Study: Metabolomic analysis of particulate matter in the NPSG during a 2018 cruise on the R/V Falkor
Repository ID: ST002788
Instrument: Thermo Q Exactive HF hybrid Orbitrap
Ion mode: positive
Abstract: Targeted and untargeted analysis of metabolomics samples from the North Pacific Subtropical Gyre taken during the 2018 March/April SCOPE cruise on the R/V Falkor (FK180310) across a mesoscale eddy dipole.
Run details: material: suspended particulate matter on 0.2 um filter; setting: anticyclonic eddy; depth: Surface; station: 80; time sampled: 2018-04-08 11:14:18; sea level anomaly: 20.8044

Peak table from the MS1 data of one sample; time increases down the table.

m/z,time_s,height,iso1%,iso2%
221.023,675,7.8e4,-,-
90.092,675,5.6e4,-,-
149.133,675,4.3e4,-,-
277.199,675,4.0e4,-,-
259.008,675,3.7e4,-,-
95.546,675,3.5e4,-,-
338.181,675,3.3e4,-,-
414.981,675,3.1e4,-,-
83.038,676,3.6e4,-,-
216.123,676,3.2e4,-,-
88.051,678,4.3e4,-,-
160.013,679,6.9e4,-,-
114.956,679,4.3e4,-,-
203.092,679,4.2e4,-,-
97.040,679,3.6e4,-,-
137.133,679,3.3e4,-,-
153.102,679,3.1e4,-,-
279.002,679,3.0e4,-,-
151.148,679,7.1e4,-,-
157.980,679,4.6e4,-,-
232.191,679,4.0e4,-,-
96.089,679,3.9e4,-,-
227.092,679,3.9e4,-,-
206.103,679,3.5e4,-,-
159.117,679,3.3e4,-,-
228.160,679,3.3e4,-,-
177.055,679,3.0e4,-,-
184.105,680,5.0e4,-,-
130.967,680,3.7e4,-,-
275.149,680,3.2e4,-,-
166.144,680,3.1e4,-,-
172.116,680,3.0e4,-,-
193.086,680,2.8e4,-,-
251.164,681,3.7e4,-,-
103.051,681,3.7e4,-,-
184.097,681,3.3e4,-,-
236.149,682,4.5e4,-,-
327.180,682,3.7e4,-,-
336.326,682,3.6e4,-,-
182.078,682,3.5e4,-,-
161.133,683,3.5e4,-,-
98.097,683,3.2e4,-,-
227.082,684,1.4e5,-,-
186.055,684,5.4e4,-,-
267.062,684,4.7e4,-,-
335.189,684,4.0e4,-,-
331.175,684,3.5e4,-,-
86.072,685,3.4e4,-,-
225.123,685,3.1e4,-,-
122.105,686,3.1e4,-,-
198.149,687,4.1e4,-,-
93.041,687,4.0e4,-,-
271.117,687,3.5e4,-,-
95.050,688,8.7e4,-,-
64.017,688,8.1e4,-,-
175.112,688,4.3e4,-,-
142.123,688,3.6e4,-,-
138.100,688,3.6e4,-,-
139.087,688,3.5e4,-,-
140.079,688,2.8e4,-,-
94.546,689,2.4e5,-,-
102.128,689,4.1e4,-,-
240.998,689,3.7e4,-,-
188.092,689,2.9e4,-,-
244.118,689,2.8e4,-,-
136.076,690,4.5e4,-,-
285.133,690,3.8e4,-,-
137.133,690,3.5e4,-,-
127.025,690,3.3e4,-,-
173.031,690,1.1e5,-,-
279.159,690,3.7e4,-,-
106.066,690,3.1e4,-,-
332.171,692,5.3e4,-,-
176.026,692,3.1e4,-,-
271.191,692,3.0e4,-,-
105.954,693,4.2e4,-,-
142.086,693,3.0e4,-,-
72.045,693,2.9e4,-,-
269.035,694,8.0e4,-,-
95.049,694,7.6e4,-,-
289.165,694,3.6e4,-,-
130.967,694,3.5e4,-,-
144.052,694,3.0e4,-,-
357.191,695,4.1e4,-,-
153.033,695,3.3e4,-,-
227.092,695,3.3e4,-,-
256.264,695,3.2e4,-,-
85.077,695,3.1e4,-,-
225.124,695,3.0e4,-,-
360.238,695,3.0e4,-,-
110.105,695,3.0e4,-,-
118.035,696,1.5e5,-,-
124.004,696,6.8e4,-,-
251.128,696,6.1e4,-,-
187.144,696,6.1e4,-,-
104.107,696,3.7e4,-,-
177.055,696,3.6e4,-,-
404.228,696,3.4e4,-,-
295.191,696,2.9e4,-,-
136.022,697,3.7e4,-,-
98.995,697,3.6e4,-,-
410.239,697,3.6e4,-,-
147.081,697,3.4e4,-,-
94.546,698,2.3e5,-,-
198.997,698,4.2e4,-,-
277.200,698,3.9e4,-,-
220.155,698,3.2e4,-,-
216.123,698,3.1e4,-,-
272.970,699,6.6e4,-,-
251.164,699,4.4e4,-,-
335.189,699,4.2e4,-,-
253.180,699,4.2e4,-,-
336.326,699,3.9e4,-,-
226.108,699,3.9e4,-,-
138.100,699,3.8e4,-,-
88.040,700,3.1e4,-,-
299.186,700,3.0e4,-,-
101.985,701,4.3e4,-,-
216.006,701,3.7e4,-,-
152.082,701,3.1e4,-,-
126.092,701,2.8e4,-,-
122.105,701,2.8e4,-,-
101.026,701,1.8e5,-,-
85.029,701,3.3e4,-,-
161.133,701,3.0e4,-,-
156.983,702,3.1e4,-,-
275.149,704,4.6e4,-,-
96.958,704,4.1e4,-,-
102.128,704,3.6e4,-,-
256.264,704,3.5e4,-,-
259.008,704,3.4e4,-,-
182.078,705,3.6e4,-,-
253.965,705,3.3e4,-,-
346.186,705,3.3e4,-,-
376.197,706,3.6e4,-,-
127.098,706,3.4e4,-,-
188.092,706,3.3e4,-,-
418.244,707,4.1e4,-,-
159.117,707,3.2e4,-,-
138.055,707,3.2e4,-,-
325.202,709,4.7e4,-,-
161.133,709,3.2e4,-,-
60.058,710,5.4e4,-,-
143.055,710,5.0e4,-,-
173.117,710,4.4e4,-,-
310.311,710,3.9e4,-,-
331.175,710,3.0e4,-,-
104.082,711,4.4e4,-,-
87.056,711,3.6e4,-,-
327.180,711,3.6e4,-,-
287.149,711,3.3e4,-,-
110.105,711,3.2e4,-,-
149.133,712,4.2e4,-,-
152.047,715,3.9e4,-,-
335.190,715,3.8e4,-,-
278.212,715,3.0e4,-,-
117.103,716,3.8e4,-,-
325.202,717,4.0e4,-,-
240.998,717,3.9e4,-,-
228.160,717,3.9e4,-,-
71.050,717,3.4e4,-,-
378.249,717,3.1e4,-,-
185.026,718,4.5e4,-,-
93.041,718,3.6e4,-,-
177.055,718,3.3e4,-,-
295.191,718,3.0e4,-,-
337.205,719,4.0e4,-,-
139.087,719,3.4e4,-,-
237.112,721,3.0e4,-,-
236.149,722,3.8e4,-,-
253.965,722,3.8e4,-,-
226.144,722,2.9e4,-,-
137.133,722,2.9e4,-,-
259.154,722,2.8e4,-,-
182.024,723,5.9e4,-,-
437.997,723,4.6e4,-,-
207.073,723,4.2e4,-,-
138.100,723,3.4e4,-,-
140.107,723,3.4e4,-,-
126.035,723,3.2e4,-,-
157.123,723,2.8e4,-,-
118.123,723,5.1e4,-,-
279.001,723,3.0e4,-,-
221.118,725,4.0e4,-,-
277.199,725,3.5e4,-,-
83.086,725,3.2e4,-,-
239.985,726,8.3e4,-,-
143.030,726,7.7e4,-,-
125.020,726,5.8e4,-,-
172.133,726,5.0e4,-,-
87.056,726,3.8e4,-,-
88.040,726,3.4e4,-,-
308.207,726,3.3e4,-,-
408.259,726,3.1e4,-,-
358.223,726,2.9e4,-,-
154.094,726,2.9e4,-,-
95.049,727,8.2e4,-,-
244.191,727,4.7e4,-,-
182.045,727,3.9e4,-,-
308.991,727,3.2e4,-,-
136.022,728,3.8e4,-,-
83.018,728,3.8e4,-,-
284.988,728,3.2e4,-,-
167.047,729,1.0e5,-,-
139.087,729,3.8e4,-,-
96.089,730,4.1e4,-,-
207.138,730,4.1e4,-,-
95.049,731,8.6e4,-,-
190.957,731,4.7e4,-,-
177.055,731,3.8e4,-,-
289.165,731,3.5e4,-,-
244.118,731,3.5e4,-,-
232.984,731,3.3e4,-,-
147.081,731,3.2e4,-,-
140.021,732,8.3e4,-,-
219.990,732,5.4e4,-,-
157.029,732,5.1e4,-,-
198.009,732,4.9e4,-,-
253.965,732,4.7e4,-,-
182.078,732,4.4e4,-,-
247.167,732,3.7e4,-,-
183.113,732,3.6e4,-,-
137.133,732,3.0e4,-,-
97.040,733,4.4e4,-,-
85.077,734,5.2e4,-,-
143.011,734,4.9e4,-,-
360.238,734,3.7e4,-,-
410.239,734,3.6e4,-,-
304.212,734,3.5e4,-,-
299.185,734,3.2e4,-,-
137.984,734,3.2e4,-,-
123.007,734,5.7e4,-,-
272.150,734,4.0e4,-,-
434.239,734,3.0e4,-,-
117.103,734,3.0e4,-,-
233.981,735,3.4e4,-,-
357.099,735,3.4e4,-,-
237.112,735,3.1e4,-,-
165.064,736,7.4e4,-,-
199.006,736,6.4e4,-,-
297.170,736,5.1e4,-,-
374.217,736,4.8e4,-,-
140.082,736,4.6e4,-,-
149.060,736,4.3e4,-,-
368.228,736,4.1e4,-,-
142.123,736,4.0e4,-,-
216.123,736,3.0e4,-,-
103.087,736,2.9e4,-,-
93.041,736,2.8e4,-,-
235.913,737,1.0e5,-,-
413.988,737,5.8e4,-,-
143.067,737,5.8e4,-,-
96.045,737,4.2e4,-,-
327.180,737,3.8e4,-,-
152.082,737,3.7e4,-,-
498.951,737,3.3e4,-,-
228.160,738,3.8e4,-,-
318.155,738,3.8e4,-,-
105.954,738,3.6e4,-,-
218.103,738,3.4e4,-,-
152.036,738,3.4e4,-,-
198.997,738,3.0e4,-,-
100.113,739,7.1e4,-,-
161.133,739,3.4e4,-,-
331.175,739,3.3e4,-,-
366.213,740,4.8e4,-,-
75.100,740,4.8e4,-,-
141.001,740,4.2e4,-,-
273.170,741,2.9e4,-,-
151.035,742,2.4e5,-,-
187.144,742,4.7e4,-,-
236.149,742,3.6e4,-,-
411.989,743,1.3e5,-,-
238.988,743,8.1e4,-,-
95.050,743,7.4e4,-,-
207.102,743,4.0e4,-,-
290.269,743,3.4e4,-,-
271.190,743,3.2e4,-,-
195.975,744,4.6e4,-,-
100.087,744,3.8e4,-,-
272.186,744,3.3e4,-,-
116.119,744,3.2e4,-,-
237.987,745,2.2e5,-,-
231.983,745,1.2e5,-,-
223.987,745,5.8e4,-,-
153.033,745,4.4e4,-,-
114.956,745,4.3e4,-,-
183.113,745,3.6e4,-,-
256.264,745,3.2e4,-,-
123.965,745,2.9e4,-,-
378.249,745,2.9e4,-,-
236.953,745,5.6e4,-,-
85.077,745,5.2e4,-,-
84.045,745,3.9e4,-,-
295.191,745,3.8e4,-,-
88.051,745,2.9e4,-,-
120.973,746,5.9e4,-,-
376.197,746,3.6e4,-,-
278.212,746,3.1e4,-,-
60.058,747,6.1e4,-,-
95.050,750,7.3e4,-,-
177.055,750,3.5e4,-,-
102.128,751,4.0e4,-,-
403.135,752,6.8e4,-,-
242.020,752,5.7e4,-,-
147.077,752,4.1e4,-,-
240.998,752,3.8e4,-,-
233.981,752,3.1e4,-,-
139.087,752,3.0e4,-,-
185.026,753,4.2e4,-,-
143.107,753,3.8e4,-,-
318.155,753,3.4e4,-,-
110.105,753,3.0e4,-,-
357.099,754,3.4e4,-,-
107.050,754,2.8e4,-,-
94.546,756,2.4e5,-,-
397.973,756,5.0e4,-,-
199.181,756,3.7e4,-,-
335.189,756,3.3e4,-,-
202.108,756,3.1e4,-,-
127.098,756,3.1e4,-,-
219.989,757,4.1e4,-,-
152.036,757,3.3e4,-,-
173.993,758,4.9e4,-,-
264.181,758,3.6e4,-,-
182.078,758,3.5e4,-,-
332.171,759,4.4e4,-,-
122.105,759,3.3e4,-,-
71.050,759,3.2e4,-,-
165.064,761,5.5e4,-,-
275.149,761,4.2e4,-,-
83.536,761,3.8e4,-,-
137.133,761,3.6e4,-,-
88.040,761,3.3e4,-,-
207.073,762,4.2e4,-,-
93.041,762,4.0e4,-,-
272.150,762,3.3e4,-,-
156.983,762,3.1e4,-,-
157.980,763,4.2e4,-,-
310.186,763,3.7e4,-,-
96.089,763,3.2e4,-,-
390.249,763,3.0e4,-,-
163.033,764,5.8e4,-,-
352.233,764,4.4e4,-,-
88.051,764,3.6e4,-,-
192.062,764,3.6e4,-,-
249.185,764,3.5e4,-,-
218.103,764,3.4e4,-,-
225.123,764,3.4e4,-,-
331.175,764,3.2e4,-,-
216.124,764,3.1e4,-,-
140.107,764,2.9e4,-,-
318.155,765,3.6e4,-,-
237.112,765,3.2e4,-,-
183.113,765,3.1e4,-,-
139.087,765,2.9e4,-,-
117.103,765,2.8e4,-,-
149.060,766,3.9e4,-,-
177.055,766,3.2e4,-,-
96.958,767,4.0e4,-,-
202.108,768,3.5e4,-,-
87.056,768,3.5e4,-,-
369.051,769,1.2e5,-,-
149.133,769,4.4e4,-,-
410.239,769,3.6e4,-,-
142.123,769,3.5e4,-,-
236.150,769,3.3e4,-,-
282.970,770,7.3e4,-,-
226.144,770,3.5e4,-,-
232.191,771,4.3e4,-,-
159.117,771,3.2e4,-,-
224.979,772,2.4e5,-,-
95.050,772,8.3e4,-,-
285.030,772,6.2e4,-,-
258.955,772,5.3e4,-,-
127.112,772,4.6e4,-,-
185.154,772,4.4e4,-,-
244.191,772,3.7e4,-,-
390.212,772,3.5e4,-,-
83.086,772,3.2e4,-,-
182.045,773,7.0e4,-,-
341.196,773,6.9e4,-,-
286.001,773,6.1e4,-,-
260.988,773,6.0e4,-,-
179.143,773,5.2e4,-,-
287.149,773,5.0e4,-,-
294.155,773,4.2e4,-,-
316.176,773,3.9e4,-,-
299.981,773,3.7e4,-,-
224.128,773,3.7e4,-,-
360.202,773,3.6e4,-,-
285.133,773,3.5e4,-,-
152.082,773,3.3e4,-,-
96.081,774,7.0e4,-,-
199.133,775,6.2e4,-,-
192.102,775,4.7e4,-,-
130.159,776,9.5e4,-,-
158.154,776,7.8e4,-,-
281.920,776,5.1e4,-,-
256.264,776,4.3e4,-,-
